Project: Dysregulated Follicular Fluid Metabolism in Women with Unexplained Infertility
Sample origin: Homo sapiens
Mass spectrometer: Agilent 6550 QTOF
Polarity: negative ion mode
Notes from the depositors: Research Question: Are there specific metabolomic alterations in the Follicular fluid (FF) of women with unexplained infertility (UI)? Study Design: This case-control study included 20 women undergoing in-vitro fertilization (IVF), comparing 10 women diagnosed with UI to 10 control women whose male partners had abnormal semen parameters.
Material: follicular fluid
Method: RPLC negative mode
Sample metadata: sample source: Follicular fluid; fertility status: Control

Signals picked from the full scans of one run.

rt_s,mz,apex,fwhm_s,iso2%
639,214.9892,1.8e3,35,-
639,294.9835,1.7e3,22,-
639,202.9899,1.5e3,25,-
639,683.0034,1.5e3,20,-
639,741.0010,1.3e3,51,-
643,146.8622,3.1e3,69,-
643,610.4297,2.6e3,26,-
643,509.4472,2.5e3,16,-
643,572.9945,1.8e3,53,-
643,633.0024,1.5e3,45,-
647,808.5093,2.6e3,36,-
647,744.5400,2.2e3,16,-
647,483.2800,2.1e3,23,-
647,588.4476,1.6e3,31,-
647,576.9946,1.4e3,42,-
655,757.5382,2.4e3,23,-
655,614.4465,2.4e3,19,-
655,676.5056,2.1e3,15,-
655,451.3156,2.0e3,15,-
658,677.4894,3.6e3,15,-
658,755.5221,3.6e3,19,-
658,474.3531,2.3e3,19,-
658,874.4804,1.5e3,23,-
658,864.5144,1.5e3,15,-
663,655.5489,3.6e3,19,-
663,705.5104,3.5e3,22,-
663,716.5816,3.3e3,19,-
663,760.5087,2.9e3,42,-
663,701.5056,2.4e3,15,-
666,799.5404,2.9e3,27,-
666,479.3270,2.3e3,23,-
671,754.5485,3.6e3,17,-
671,876.5573,2.2e3,26,-
671,632.4957,1.7e3,23,-
674,781.5414,1.8e3,19,-
674,715.5601,1.8e3,29,-
684,790.5811,2.7e3,21,-
689,869.6297,3.2e3,21,-
693,882.5986,3.6e3,27,-
698,884.6105,2.2e3,26,-
